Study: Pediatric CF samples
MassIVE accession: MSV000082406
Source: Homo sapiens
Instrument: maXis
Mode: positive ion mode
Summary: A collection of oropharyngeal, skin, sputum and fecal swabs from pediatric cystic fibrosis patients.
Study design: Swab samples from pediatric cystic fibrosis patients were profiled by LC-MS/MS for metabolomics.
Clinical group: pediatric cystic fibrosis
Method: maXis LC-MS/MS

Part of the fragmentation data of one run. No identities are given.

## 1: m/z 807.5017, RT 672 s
M/Z | INTENSITY
--- | ---
337.1013 | 0.39
338.1053 | 0.06
381.2588 | 0.04
493.3828 | 1.00
494.3916 | 0.31

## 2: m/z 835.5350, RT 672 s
M/Z | INTENSITY
--- | ---
99.0389 | 0.07
108.0860 | 0.04
177.1282 | 0.04
243.0957 | 0.05
309.2772 | 0.15
320.1954 | 0.06
337.1024 | 0.05
365.1336 | 0.51
366.1366 | 0.20
381.2543 | 0.05
493.3840 | 1.00
494.3898 | 0.34
549.4323 | 0.05
651.5648 | 0.05
833.5601 | 0.06
833.6132 | 0.04
833.6611 | 0.10
833.6957 | 0.07

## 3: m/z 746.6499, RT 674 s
M/Z | INTENSITY
--- | ---
175.1314 | 0.11
309.2776 | 1.00
310.2775 | 0.24
389.2515 | 0.16
409.2648 | 0.10
409.7633 | 0.10
438.2882 | 0.20
438.7899 | 0.09
447.2933 | 0.12
467.3063 | 0.13
467.8131 | 0.11
496.3336 | 0.09
505.3324 | 0.10
621.4274 | 0.11
679.4574 | 0.10
737.5060 | 0.15
738.5047 | 0.11
744.8392 | 0.57

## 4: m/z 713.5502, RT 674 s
M/Z | INTENSITY
--- | ---
117.0614 | 0.05
119.0821 | 0.05
227.1952 | 0.11
283.2628 | 0.06
323.2554 | 0.21
337.1009 | 0.11
371.2327 | 0.05
401.2317 | 0.05
443.3408 | 0.08
457.2842 | 0.06
517.3354 | 0.05
676.6636 | 0.06
709.5291 | 0.05
709.5925 | 0.08
710.5851 | 0.19
711.5712 | 0.18
711.6404 | 0.06
713.5511 | 1.00

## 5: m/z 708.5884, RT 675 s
M/Z | INTENSITY
--- | ---
227.1979 | 0.61
228.2012 | 0.08
311.2874 | 0.06
365.1329 | 1.00
366.1378 | 0.17
708.5797 | 0.75

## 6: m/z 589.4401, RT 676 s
M/Z | INTENSITY
--- | ---
132.0851 | 0.03
151.0887 | 0.03
162.9730 | 0.03
198.9970 | 0.03
201.1608 | 0.03
223.0779 | 0.03
234.0786 | 0.04
239.1978 | 0.05
246.1599 | 0.03
283.2614 | 0.41
284.2646 | 0.15
337.1107 | 0.03
407.3327 | 0.03
531.4000 | 0.03
587.4252 | 0.43
587.5476 | 0.07
587.7928 | 0.03
589.4435 | 1.00

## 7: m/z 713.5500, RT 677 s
M/Z | INTENSITY
--- | ---
118.0744 | 0.06
195.1272 | 0.06
208.1379 | 0.06
227.1969 | 0.24
228.2011 | 0.22
255.1458 | 0.05
309.2843 | 0.07
323.2567 | 0.08
337.0971 | 0.05
338.0992 | 0.05
401.2234 | 0.09
429.2949 | 0.08
471.2856 | 0.06
709.5782 | 0.09
710.5768 | 0.12
711.5227 | 0.14
711.5742 | 0.16
713.5471 | 1.00

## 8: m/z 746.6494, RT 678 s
M/Z | INTENSITY
--- | ---
309.2773 | 1.00
310.2778 | 0.25
389.2461 | 0.09
409.2685 | 0.08
438.7799 | 0.06
447.2911 | 0.09
467.3121 | 0.07
467.8095 | 0.07
496.3315 | 0.11
505.3348 | 0.09
525.3435 | 0.07
563.3727 | 0.09
621.4105 | 0.06
679.4500 | 0.07
680.4583 | 0.08
738.5100 | 0.06
744.8403 | 0.28
746.6460 | 0.10

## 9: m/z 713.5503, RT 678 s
M/Z | INTENSITY
--- | ---
197.1216 | 0.08
227.1957 | 0.15
228.1916 | 0.06
228.2131 | 0.07
233.0793 | 0.09
263.1249 | 0.06
279.2132 | 0.06
323.2522 | 0.12
343.2202 | 0.06
373.2314 | 0.07
443.3429 | 0.07
625.5078 | 0.06
644.4663 | 0.09
710.5792 | 0.22
711.5159 | 0.16
711.5610 | 0.10
711.5873 | 0.10
713.5475 | 1.00

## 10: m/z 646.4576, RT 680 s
M/Z | INTENSITY
--- | ---
115.0695 | 0.20
116.0749 | 0.10
175.1324 | 0.16
186.1202 | 0.14
233.1745 | 0.23
273.1809 | 0.14
283.2562 | 0.11
309.2730 | 0.26
311.2894 | 0.12
333.1953 | 0.13
337.1034 | 1.00
339.3272 | 0.21
387.2363 | 0.11
389.2476 | 0.18
505.3317 | 0.11
563.3714 | 0.20
621.4130 | 0.20
643.4521 | 0.28

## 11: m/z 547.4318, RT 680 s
M/Z | INTENSITY
--- | ---
128.1040 | 0.36
133.0929 | 0.33
158.9571 | 0.29
163.1034 | 0.36
167.0978 | 0.28
217.1115 | 0.27
219.1042 | 0.44
235.1310 | 1.00
251.0620 | 0.35
262.1564 | 0.34
293.1541 | 0.53
337.1008 | 0.94
338.1068 | 0.47
365.1320 | 0.34
381.3458 | 0.27
427.2797 | 0.31
545.3960 | 0.35
547.4245 | 0.59

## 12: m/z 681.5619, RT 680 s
M/Z | INTENSITY
--- | ---
285.2690 | 0.04
337.1022 | 0.46
338.1071 | 0.09
365.1338 | 1.00
366.1377 | 0.25
679.5447 | 0.06
681.5635 | 0.51

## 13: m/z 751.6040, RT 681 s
M/Z | INTENSITY
--- | ---
115.1131 | 0.04
117.0879 | 0.04
125.0553 | 0.05
173.1505 | 0.08
227.1957 | 0.27
228.1994 | 0.04
263.9573 | 0.04
269.2397 | 0.04
309.2754 | 0.14
310.2782 | 0.18
311.2861 | 0.07
320.1487 | 0.04
325.2100 | 0.05
355.2517 | 0.05
748.5369 | 0.08
749.5759 | 0.05
749.6027 | 0.05
751.6021 | 1.00

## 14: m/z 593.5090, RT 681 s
M/Z | INTENSITY
--- | ---
127.1098 | 0.05
145.0955 | 0.04
150.1380 | 0.04
203.1749 | 0.08
207.1258 | 0.05
213.0073 | 0.04
216.9147 | 0.04
275.1506 | 0.05
279.2230 | 0.07
281.1316 | 0.05
284.2620 | 0.09
293.1667 | 0.04
315.2802 | 0.06
364.1531 | 0.04
590.4549 | 0.06
591.4371 | 0.09
591.4971 | 0.34
593.5148 | 1.00

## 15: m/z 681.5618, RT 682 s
M/Z | INTENSITY
--- | ---
284.2643 | 0.05
337.1020 | 0.38
338.1039 | 0.08
365.1341 | 1.00
366.1376 | 0.20
679.5478 | 0.06
681.5617 | 0.57

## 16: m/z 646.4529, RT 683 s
M/Z | INTENSITY
--- | ---
99.0751 | 0.12
115.0749 | 0.13
157.1154 | 0.14
175.1275 | 0.14
176.1310 | 0.13
231.1584 | 0.13
233.1709 | 0.33
244.1609 | 0.15
337.1017 | 1.00
351.2163 | 0.14
389.2411 | 0.12
409.2637 | 0.22
445.2846 | 0.13
505.3392 | 0.45
563.3750 | 0.23
621.4173 | 0.18
643.4600 | 0.30
644.5226 | 0.14

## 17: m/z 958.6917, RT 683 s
M/Z | INTENSITY
--- | ---
115.0749 | 0.19
117.0872 | 0.58
157.1185 | 0.33
175.1288 | 0.64
215.1445 | 0.33
235.1569 | 0.22
262.1882 | 0.19
291.2203 | 0.31
302.2045 | 0.20
349.2590 | 0.24
367.2620 | 0.18
621.4224 | 0.19
795.5386 | 0.20
955.7059 | 0.32
955.7629 | 0.22
956.6976 | 0.42
957.1672 | 0.20
958.6873 | 1.00

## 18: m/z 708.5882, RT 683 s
M/Z | INTENSITY
--- | ---
227.1970 | 0.33
228.1997 | 0.05
310.2781 | 0.05
311.2866 | 0.04
365.1341 | 1.00
366.1362 | 0.23
708.5804 | 0.53

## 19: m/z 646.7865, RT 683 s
M/Z | INTENSITY
--- | ---
99.0765 | 0.07
117.0870 | 0.14
157.1186 | 0.15
175.1265 | 0.11
233.1653 | 0.08
333.2052 | 0.07
337.1012 | 1.00
389.2480 | 0.13
438.7935 | 0.07
447.2889 | 0.24
448.2908 | 0.12
467.3107 | 0.07
505.3307 | 0.13
506.3403 | 0.06
554.3650 | 0.06
561.3575 | 0.14
563.3737 | 0.12
621.4186 | 0.20

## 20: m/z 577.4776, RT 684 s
M/Z | INTENSITY
--- | ---
123.1184 | 0.04
134.9932 | 0.05
169.1554 | 0.04
227.1974 | 0.88
228.1969 | 0.17
261.1068 | 0.05
262.8718 | 0.05
311.2573 | 0.04
319.2166 | 0.17
321.2379 | 0.11
337.1047 | 0.16
365.1322 | 0.11
575.4197 | 0.05
575.4615 | 0.38
577.4766 | 1.00

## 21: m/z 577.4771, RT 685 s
M/Z | INTENSITY
--- | ---
127.1618 | 0.05
227.1653 | 0.04
227.1963 | 0.67
228.2056 | 0.10
259.0862 | 0.04
267.1512 | 0.06
282.2643 | 0.03
289.1771 | 0.04
299.2389 | 0.03
319.2225 | 0.17
321.2363 | 0.19
322.2400 | 0.08
337.0968 | 0.12
338.1084 | 0.09
365.1338 | 0.11
419.3399 | 0.04
575.4585 | 0.34
577.4791 | 1.00

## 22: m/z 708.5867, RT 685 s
M/Z | INTENSITY
--- | ---
227.1975 | 0.29
228.2014 | 0.06
311.2860 | 0.04
365.1329 | 1.00
366.1374 | 0.25
643.4582 | 0.08
708.5831 | 0.45

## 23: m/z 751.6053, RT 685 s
M/Z | INTENSITY
--- | ---
96.0614 | 0.03
227.1962 | 0.12
253.0662 | 0.03
309.2748 | 0.15
310.2852 | 0.13
329.1906 | 0.04
337.1100 | 0.04
412.3724 | 0.04
443.3098 | 0.04
481.3250 | 0.03
625.4688 | 0.05
747.6584 | 0.04
748.5203 | 0.07
749.5104 | 0.04
749.5844 | 0.08
749.6516 | 0.05
749.9464 | 0.04
751.6040 | 1.00

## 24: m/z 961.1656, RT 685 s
M/Z | INTENSITY
--- | ---
157.1168 | 0.13
175.1282 | 0.25
215.1508 | 0.14
244.1615 | 0.21
273.1781 | 0.13
291.2186 | 0.13
418.2840 | 0.14
447.2881 | 0.16
448.3013 | 0.15
505.3287 | 0.11
563.3788 | 0.12
621.4235 | 0.15
679.4609 | 0.16
853.5803 | 0.12
958.1841 | 0.55
958.6866 | 0.63
959.1866 | 0.38
961.1672 | 1.00

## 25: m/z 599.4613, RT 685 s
M/Z | INTENSITY
--- | ---
126.0479 | 0.06
137.0974 | 0.08
165.0897 | 0.06
175.1105 | 0.09
183.1420 | 0.09
201.0835 | 0.05
301.2101 | 0.08
315.0894 | 0.05
320.2227 | 0.05
337.0964 | 0.06
341.2014 | 0.19
343.2185 | 1.00
344.2232 | 0.22
365.1302 | 0.08
428.2735 | 0.08
563.4573 | 0.06
597.4363 | 0.10
599.4586 | 0.46

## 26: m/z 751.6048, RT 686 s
M/Z | INTENSITY
--- | ---
102.0983 | 0.03
117.0898 | 0.07
133.0809 | 0.04
157.1156 | 0.03
227.1952 | 0.10
269.2422 | 0.08
293.2138 | 0.03
309.2785 | 0.11
310.2801 | 0.10
312.2863 | 0.03
359.2076 | 0.03
730.5831 | 0.04
747.6375 | 0.05
748.5746 | 0.06
749.5349 | 0.05
749.5718 | 0.06
749.6093 | 0.09
751.6034 | 1.00

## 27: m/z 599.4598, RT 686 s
M/Z | INTENSITY
--- | ---
94.0627 | 0.07
111.1136 | 0.06
125.0910 | 0.06
137.0900 | 0.06
149.0933 | 0.06
155.1455 | 0.07
245.2204 | 0.06
251.2906 | 0.07
301.2030 | 0.09
319.1840 | 0.12
319.2217 | 0.21
321.2451 | 0.08
341.2064 | 0.21
343.2180 | 1.00
344.2188 | 0.11
467.3034 | 0.06
597.4431 | 0.17
599.4556 | 0.53

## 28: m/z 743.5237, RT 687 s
M/Z | INTENSITY
--- | ---
115.0692 | 0.40
117.0866 | 0.64
157.1179 | 0.75
175.1298 | 0.52
186.1189 | 0.33
215.1469 | 0.42
233.1731 | 1.00
244.1627 | 0.46
291.2139 | 0.53
309.2764 | 0.83
409.2690 | 0.39
447.2955 | 0.72
505.3384 | 0.56
563.3795 | 0.44
621.4171 | 0.54
676.5889 | 0.32
679.4623 | 0.42
737.5005 | 0.57

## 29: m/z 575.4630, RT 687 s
M/Z | INTENSITY
--- | ---
95.0813 | 0.05
175.1050 | 0.04
177.0771 | 0.05
190.1631 | 0.05
221.1331 | 0.04
227.1977 | 0.96
228.1832 | 0.04
228.2041 | 0.08
233.1152 | 0.05
245.2251 | 0.06
261.1096 | 0.12
319.2237 | 0.47
320.2252 | 0.24
321.2366 | 0.09
337.1035 | 0.29
365.1332 | 0.17
573.4286 | 0.07
575.4658 | 1.00

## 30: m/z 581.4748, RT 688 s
M/Z | INTENSITY
--- | ---
79.0504 | 0.04
105.0637 | 0.03
125.0907 | 0.03
131.0809 | 0.04
149.0921 | 0.03
175.1476 | 0.03
219.0952 | 0.03
245.1527 | 0.04
263.2466 | 0.04
267.1509 | 0.05
282.2765 | 0.05
321.2386 | 0.04
332.9594 | 0.03
401.3209 | 0.03
412.3745 | 0.03
578.4734 | 0.09
579.4896 | 0.08
581.4778 | 1.00

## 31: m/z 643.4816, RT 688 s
M/Z | INTENSITY
--- | ---
115.0734 | 0.27
117.0880 | 0.60
157.1197 | 0.60
175.1285 | 0.57
176.1351 | 0.31
186.1179 | 0.27
233.1718 | 0.65
329.2392 | 0.26
389.2518 | 0.45
390.2440 | 0.34
438.2834 | 0.38
447.2915 | 1.00
448.3044 | 0.28
505.3289 | 0.61
563.3763 | 0.64
621.4106 | 0.54
622.4254 | 0.25
640.5406 | 0.31

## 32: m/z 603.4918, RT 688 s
M/Z | INTENSITY
--- | ---
99.0415 | 0.11
109.0966 | 0.12
203.1714 | 0.08
261.1070 | 0.11
261.1494 | 0.11
305.2317 | 0.08
319.1369 | 0.08
319.1866 | 0.43
319.2227 | 0.71
320.2069 | 0.18
343.2228 | 0.14
345.2351 | 0.12
365.1331 | 0.12
366.1349 | 0.08
469.3582 | 0.13
600.4642 | 0.14
601.3358 | 0.10
601.4813 | 1.00

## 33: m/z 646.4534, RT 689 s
M/Z | INTENSITY
--- | ---
117.0865 | 1.00
157.1184 | 0.40
175.1301 | 0.65
186.1200 | 0.47
215.1416 | 0.29
233.1708 | 0.61
244.1622 | 0.28
291.2124 | 0.27
331.2096 | 0.28
337.1047 | 0.80
380.2443 | 0.23
389.2469 | 0.69
447.2932 | 0.84
505.3365 | 0.72
563.3771 | 0.55
621.4187 | 0.43
622.4232 | 0.24
643.4661 | 0.27

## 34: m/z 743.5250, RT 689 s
M/Z | INTENSITY
--- | ---
115.0730 | 0.33
117.0872 | 0.80
157.1169 | 0.82
173.1137 | 0.40
175.1297 | 1.00
186.1194 | 0.37
233.1737 | 0.61
309.2721 | 0.56
349.2554 | 0.49
447.2924 | 0.72
505.3329 | 0.35
525.3501 | 0.44
563.3782 | 0.50
621.4172 | 0.45
676.5848 | 0.37
679.4580 | 0.60
737.5007 | 0.49
743.5301 | 0.42

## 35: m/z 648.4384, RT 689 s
M/Z | INTENSITY
--- | ---
175.1298 | 0.04
337.1023 | 1.00
338.1065 | 0.14
389.2489 | 0.05
447.2941 | 0.06
505.3299 | 0.08
621.4243 | 0.06
648.4399 | 0.12

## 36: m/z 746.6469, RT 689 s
M/Z | INTENSITY
--- | ---
117.0874 | 0.14
309.2764 | 1.00
310.2821 | 0.28
311.2945 | 0.15
409.2725 | 0.17
409.7617 | 0.23
438.2848 | 0.15
467.3124 | 0.24
496.3218 | 0.18
505.3317 | 0.13
525.8406 | 0.10
553.3652 | 0.12
621.4066 | 0.14
621.4283 | 0.16
676.5854 | 0.33
677.5925 | 0.14
743.5378 | 0.11
744.8403 | 0.77

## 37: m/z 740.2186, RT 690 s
M/Z | INTENSITY
--- | ---
117.0866 | 0.70
157.1181 | 0.43
175.1286 | 1.00
186.1208 | 0.35
233.1711 | 0.90
273.1869 | 0.22
291.2152 | 0.24
389.2484 | 0.47
447.2905 | 0.25
456.3143 | 0.25
505.3327 | 0.29
563.3733 | 0.31
621.4166 | 0.34
676.5834 | 0.27
679.4603 | 0.35
737.5052 | 0.42
737.6027 | 0.24
738.5185 | 0.24

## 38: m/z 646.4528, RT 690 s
M/Z | INTENSITY
--- | ---
117.0878 | 0.74
175.1305 | 0.60
186.1207 | 0.27
197.1123 | 0.21
215.1421 | 0.18
233.1704 | 0.48
337.1008 | 0.57
380.2428 | 0.27
389.2471 | 0.47
447.2897 | 1.00
496.3284 | 0.21
505.3310 | 0.71
506.3375 | 0.23
563.3718 | 0.50
564.3745 | 0.18
621.4120 | 0.58
622.4254 | 0.25
643.4790 | 0.21

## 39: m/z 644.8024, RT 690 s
M/Z | INTENSITY
--- | ---
117.0875 | 0.82
175.1302 | 0.83
186.1209 | 0.55
215.1427 | 0.32
233.1737 | 0.74
255.1579 | 0.24
291.2102 | 0.31
389.2495 | 0.72
390.2572 | 0.24
409.2645 | 0.34
447.2900 | 0.82
448.2945 | 0.28
467.3064 | 0.35
503.3182 | 0.26
505.3343 | 1.00
563.3782 | 0.65
621.4175 | 0.62
622.4191 | 0.44

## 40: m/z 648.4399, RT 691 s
M/Z | INTENSITY
--- | ---
186.1201 | 0.04
337.1023 | 1.00
338.1067 | 0.13
389.2469 | 0.06
447.2929 | 0.05
563.3757 | 0.05
621.4175 | 0.05
648.4376 | 0.13

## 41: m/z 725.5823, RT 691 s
M/Z | INTENSITY
--- | ---
137.0920 | 0.10
139.0713 | 0.11
178.1076 | 0.11
219.1660 | 0.10
233.0725 | 0.11
241.2127 | 0.23
284.2666 | 0.19
377.2281 | 0.15
385.2297 | 0.15
385.2979 | 0.11
403.2422 | 0.13
411.2729 | 0.14
447.2989 | 0.11
695.5545 | 0.10
721.5782 | 0.16
723.5093 | 0.13
723.5564 | 0.22
725.5851 | 1.00

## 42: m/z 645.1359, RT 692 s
M/Z | INTENSITY
--- | ---
115.0708 | 0.42
117.0866 | 0.63
157.1182 | 0.46
175.1292 | 0.74
186.1210 | 0.24
215.1416 | 0.31
233.1725 | 0.63
291.2144 | 0.40
331.2076 | 0.32
380.2430 | 0.23
389.2469 | 0.49
438.2832 | 0.27
447.2930 | 1.00
505.3318 | 0.84
563.3730 | 0.69
621.4177 | 0.79
622.4232 | 0.24
643.4717 | 0.25

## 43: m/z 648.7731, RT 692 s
M/Z | INTENSITY
--- | ---
175.1296 | 0.05
337.1026 | 1.00
338.1051 | 0.10
389.2461 | 0.04
447.2929 | 0.06
505.3288 | 0.05
621.4174 | 0.04
648.7731 | 0.08

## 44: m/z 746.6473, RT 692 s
M/Z | INTENSITY
--- | ---
117.0887 | 0.17
264.2652 | 0.16
309.2770 | 1.00
380.2416 | 0.17
389.2520 | 0.38
409.7598 | 0.16
438.7866 | 0.14
447.2904 | 0.18
467.3066 | 0.32
496.3352 | 0.15
525.3478 | 0.16
676.5804 | 0.33
677.5900 | 0.22
680.4632 | 0.14
737.5043 | 0.18
743.5706 | 0.17
744.5533 | 0.26
744.8436 | 0.54

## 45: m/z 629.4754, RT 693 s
M/Z | INTENSITY
--- | ---
283.2618 | 1.00
284.2605 | 0.08
317.1692 | 0.34
318.1758 | 0.11
626.5007 | 0.07
627.4695 | 0.05
629.4756 | 0.08

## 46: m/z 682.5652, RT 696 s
M/Z | INTENSITY
--- | ---
337.1013 | 0.39
338.1045 | 0.14
365.1330 | 1.00
366.1376 | 0.46
367.1419 | 0.06
679.5552 | 0.04
682.5669 | 0.60

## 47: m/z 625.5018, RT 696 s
M/Z | INTENSITY
--- | ---
129.0565 | 0.06
153.0836 | 0.06
183.0990 | 0.09
195.1004 | 0.11
211.0943 | 0.06
233.1490 | 0.06
283.1640 | 0.11
295.1860 | 0.08
311.2076 | 0.07
315.1564 | 0.09
317.1700 | 0.35
341.1988 | 0.14
343.2182 | 0.10
355.2456 | 0.07
558.4822 | 0.08
622.5452 | 0.15
623.5141 | 0.16
625.4979 | 1.00

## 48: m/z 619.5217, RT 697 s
M/Z | INTENSITY
--- | ---
121.0958 | 0.04
147.1123 | 0.05
161.1251 | 0.03
173.0898 | 0.03
209.1111 | 0.16
210.1204 | 0.04
227.1970 | 0.46
228.1984 | 0.11
305.1709 | 0.05
309.2879 | 0.04
311.2944 | 0.12
312.2973 | 0.03
319.1882 | 0.05
339.1153 | 0.04
549.4281 | 0.04
617.4913 | 0.04
617.5670 | 0.03
619.5215 | 1.00

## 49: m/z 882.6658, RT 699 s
M/Z | INTENSITY
--- | ---
125.0904 | 0.09
127.1089 | 0.09
133.0798 | 0.22
158.9601 | 0.09
189.1611 | 0.09
207.1032 | 0.13
226.9479 | 0.11
312.2961 | 0.13
337.0940 | 0.11
379.2505 | 0.08
401.2230 | 0.13
443.3512 | 0.08
567.4686 | 0.08
585.2865 | 0.10
645.4410 | 0.11
679.4039 | 0.09
880.6804 | 0.18
882.6611 | 1.00

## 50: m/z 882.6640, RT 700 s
M/Z | INTENSITY
--- | ---
143.0996 | 0.08
225.1587 | 0.08
226.9546 | 0.09
309.2739 | 0.10
311.2942 | 0.30
313.2848 | 0.10
325.1684 | 0.09
417.3194 | 0.08
438.2815 | 0.09
511.3964 | 0.11
569.4479 | 0.09
597.3428 | 0.09
878.6145 | 0.08
879.6776 | 0.11
879.7234 | 0.11
880.6060 | 0.09
880.6650 | 0.15
882.6564 | 1.00

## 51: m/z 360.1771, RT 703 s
M/Z | INTENSITY
--- | ---
105.0291 | 1.00
106.0323 | 0.13
158.9601 | 0.05
163.0724 | 0.27
197.1328 | 0.04
275.1576 | 0.04

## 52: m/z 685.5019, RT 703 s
M/Z | INTENSITY
--- | ---
136.1196 | 0.10
255.2108 | 0.09
280.2603 | 0.18
305.2463 | 0.11
323.1657 | 0.08
338.1043 | 0.08
343.2205 | 0.14
365.1322 | 0.11
366.1416 | 0.09
401.2282 | 1.00
402.2286 | 0.31
403.2349 | 0.30
559.4667 | 0.08
681.5707 | 0.27
682.5625 | 0.70
683.4752 | 0.19
683.5659 | 0.41
685.4925 | 0.65

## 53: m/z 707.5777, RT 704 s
M/Z | INTENSITY
--- | ---
309.2768 | 0.06
310.2768 | 0.05
311.2920 | 0.15
365.1332 | 1.00
366.1333 | 0.17
707.5793 | 0.85

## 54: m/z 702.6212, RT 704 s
M/Z | INTENSITY
--- | ---
309.2754 | 1.00
310.2802 | 0.18
311.2846 | 0.11
365.1339 | 0.15
699.5215 | 0.04
699.5809 | 0.05

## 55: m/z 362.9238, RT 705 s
M/Z | INTENSITY
--- | ---
90.9674 | 0.06
105.0290 | 0.55
106.0310 | 0.26
158.9623 | 0.10
161.0120 | 0.05
163.0725 | 1.00
164.0744 | 0.35
189.1609 | 0.04
227.0591 | 0.07
243.0975 | 0.13
244.1108 | 0.05
295.1236 | 0.04
307.1401 | 0.05
307.1763 | 0.05
360.1812 | 0.05
361.2589 | 0.04

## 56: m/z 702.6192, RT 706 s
M/Z | INTENSITY
--- | ---
309.2754 | 1.00
310.2766 | 0.26
311.2854 | 0.14
365.1337 | 0.19
699.5170 | 0.05
702.6241 | 0.06

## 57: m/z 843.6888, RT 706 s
M/Z | INTENSITY
--- | ---
209.1489 | 0.15
277.1375 | 0.17
307.2617 | 0.19
309.2763 | 0.23
395.3557 | 0.17
433.3394 | 1.00
434.3431 | 0.31
451.3525 | 0.59
452.3616 | 0.15
662.6036 | 0.30
663.6013 | 0.13
664.6189 | 0.17
665.6241 | 0.24
680.6268 | 0.17
683.6225 | 0.15
705.6159 | 0.15
841.6335 | 0.15
843.6793 | 0.23

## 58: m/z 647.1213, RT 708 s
M/Z | INTENSITY
--- | ---
337.1017 | 1.00
389.2462 | 0.06
645.4891 | 0.10

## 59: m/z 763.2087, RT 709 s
M/Z | INTENSITY
--- | ---
117.0874 | 0.43
157.1176 | 0.62
175.1293 | 1.00
186.1210 | 0.35
197.1111 | 0.35
206.1364 | 0.27
233.1739 | 0.57
291.2175 | 0.33
389.2488 | 0.31
438.7857 | 0.28
496.3278 | 0.29
496.8245 | 0.25
505.3380 | 0.33
563.3791 | 0.43
621.4114 | 0.45
679.4681 | 0.32
737.5035 | 0.29
760.6056 | 0.26

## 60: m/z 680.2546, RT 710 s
M/Z | INTENSITY
--- | ---
283.2641 | 0.07
337.1025 | 0.45
338.1060 | 0.08
365.1349 | 1.00
366.1362 | 0.25

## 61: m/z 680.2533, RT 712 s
M/Z | INTENSITY
--- | ---
283.2605 | 0.05
337.1031 | 0.48
338.1064 | 0.13
365.1344 | 1.00
366.1382 | 0.26
367.1430 | 0.05

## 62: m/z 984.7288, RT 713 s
M/Z | INTENSITY
--- | ---
117.0840 | 0.59
157.1164 | 0.29
159.1308 | 0.29
186.1235 | 0.34
215.1590 | 0.41
233.1706 | 1.00
250.1950 | 0.26
251.1868 | 0.24
273.1816 | 0.40
299.7258 | 0.29
329.2475 | 0.28
407.3027 | 0.24
415.8135 | 0.30
541.3879 | 0.25
679.4549 | 0.61
979.1943 | 0.36
981.7488 | 0.27
982.8063 | 0.32

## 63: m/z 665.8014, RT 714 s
M/Z | INTENSITY
--- | ---
117.0850 | 0.14
157.1167 | 0.05
175.1285 | 0.09
215.1415 | 0.05
233.1731 | 0.14
291.2170 | 0.06
389.2471 | 0.09
447.2925 | 0.09
467.3029 | 0.06
505.3303 | 0.08
563.3761 | 0.06
621.4128 | 0.09
622.4208 | 0.05
663.5511 | 1.00

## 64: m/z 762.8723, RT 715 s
M/Z | INTENSITY
--- | ---
117.0870 | 0.48
157.1010 | 0.29
175.1291 | 0.76
186.1184 | 0.41
233.1732 | 1.00
244.1632 | 0.35
291.2151 | 0.35
313.1958 | 0.22
389.2509 | 0.30
447.2880 | 0.56
505.3313 | 0.32
563.3763 | 0.33
621.4129 | 0.39
679.4467 | 0.30
737.5081 | 0.51
738.5052 | 0.22
759.5690 | 0.23
762.8671 | 0.25

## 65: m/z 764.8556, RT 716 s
M/Z | INTENSITY
--- | ---
117.0867 | 1.00
175.1273 | 0.69
186.1199 | 0.90
215.1419 | 0.43
233.1736 | 0.95
409.2624 | 0.40
437.2749 | 0.34
447.2910 | 0.97
467.3076 | 0.53
496.3190 | 0.36
505.3335 | 0.42
525.3453 | 0.76
563.3783 | 0.67
621.4158 | 0.54
679.4491 | 0.33
680.4620 | 0.45
737.5139 | 0.47
764.8578 | 1.00

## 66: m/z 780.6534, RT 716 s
M/Z | INTENSITY
--- | ---
121.0983 | 0.11
125.0568 | 0.11
139.1077 | 0.10
221.1132 | 0.10
255.2295 | 1.00
256.2343 | 0.29
283.1884 | 0.10
283.2614 | 0.20
297.2714 | 0.10
310.9731 | 0.10
339.3131 | 0.10
413.2728 | 0.11
507.3481 | 0.12
657.5436 | 0.10
777.6202 | 0.10
778.5400 | 0.10
778.6555 | 0.15
780.6589 | 0.45

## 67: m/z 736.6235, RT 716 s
M/Z | INTENSITY
--- | ---
141.0818 | 0.09
151.1070 | 0.10
226.9474 | 0.14
255.2296 | 1.00
256.2328 | 0.33
283.2603 | 0.15
297.2476 | 0.09
297.2789 | 0.31
352.2160 | 0.13
353.2634 | 0.10
397.3811 | 0.09
453.3016 | 0.15
485.3580 | 0.09
668.1727 | 0.09
733.5277 | 0.09
733.5724 | 0.13
734.6104 | 0.17
736.6132 | 0.17

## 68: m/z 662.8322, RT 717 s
M/Z | INTENSITY
--- | ---
115.0715 | 0.38
117.0875 | 0.33
157.1195 | 0.50
175.1308 | 1.00
233.1725 | 0.87
244.1660 | 0.27
251.1825 | 0.25
273.1820 | 0.39
291.2150 | 0.41
309.2775 | 0.72
310.2803 | 0.40
311.2906 | 0.42
389.2479 | 0.27
447.2893 | 0.82
505.3336 | 0.57
563.3708 | 0.72
564.3788 | 0.39
621.4140 | 0.42

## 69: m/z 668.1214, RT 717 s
M/Z | INTENSITY
--- | ---
117.0865 | 0.31
175.1296 | 0.41
233.1675 | 0.22
291.2163 | 0.21
331.2088 | 0.20
365.1275 | 0.21
389.2520 | 0.37
409.2695 | 0.34
447.2940 | 0.48
467.3083 | 0.22
505.3308 | 0.33
506.3347 | 0.23
563.3743 | 0.38
621.4169 | 0.49
664.5527 | 0.54
665.5648 | 0.61
666.5668 | 0.22
668.1185 | 1.00

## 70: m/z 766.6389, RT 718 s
M/Z | INTENSITY
--- | ---
233.1723 | 0.11
255.2277 | 0.15
262.2511 | 0.33
380.2407 | 0.12
409.2666 | 0.13
438.7827 | 0.15
467.2989 | 0.20
525.3518 | 0.12
572.5471 | 0.20
612.9164 | 0.14
679.4559 | 0.11
737.5015 | 0.12
763.5800 | 0.14
763.6222 | 0.11
764.1863 | 0.65
764.5211 | 1.00
764.8613 | 0.72
766.6339 | 0.14

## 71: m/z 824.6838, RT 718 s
M/Z | INTENSITY
--- | ---
161.1660 | 0.10
175.1465 | 0.08
215.2215 | 0.08
239.1634 | 0.08
255.2289 | 1.00
256.2302 | 0.11
269.2411 | 0.15
337.1064 | 0.15
411.3694 | 0.08
431.2944 | 0.10
465.3191 | 0.11
483.3862 | 0.09
487.2945 | 0.11
757.5700 | 0.10
821.5687 | 0.13
821.6622 | 0.14
822.6533 | 0.09
824.6806 | 0.38

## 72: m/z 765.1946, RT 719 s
M/Z | INTENSITY
--- | ---
117.0866 | 0.48
175.1297 | 1.00
186.1209 | 0.43
380.2383 | 0.38
438.2837 | 0.62
438.8005 | 0.47
447.2914 | 0.55
467.3066 | 0.44
496.3295 | 0.46
505.3282 | 0.56
525.3474 | 0.40
525.8554 | 0.40
621.4185 | 0.51
679.4722 | 0.49
737.5057 | 0.57
762.6107 | 0.46
763.5775 | 0.53
765.1889 | 0.58

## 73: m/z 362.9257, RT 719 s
M/Z | INTENSITY
--- | ---
90.9729 | 0.13
105.0291 | 0.57
113.0559 | 0.06
138.0855 | 0.06
158.9689 | 0.05
163.0713 | 1.00
164.0743 | 0.19
165.0811 | 0.08
179.1031 | 0.05
243.0968 | 0.28
249.1411 | 0.06
361.1747 | 0.04
361.2170 | 0.06

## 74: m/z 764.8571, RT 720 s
M/Z | INTENSITY
--- | ---
115.0705 | 0.45
117.0860 | 0.80
157.1190 | 0.44
175.1291 | 0.51
186.1202 | 0.58
215.1390 | 0.42
233.1708 | 0.43
273.1816 | 0.50
291.2117 | 0.39
380.2431 | 0.47
409.2654 | 0.49
447.2905 | 1.00
505.3301 | 0.79
563.3735 | 0.35
621.4239 | 0.50
679.4652 | 0.39
738.5063 | 0.45
764.8573 | 0.79
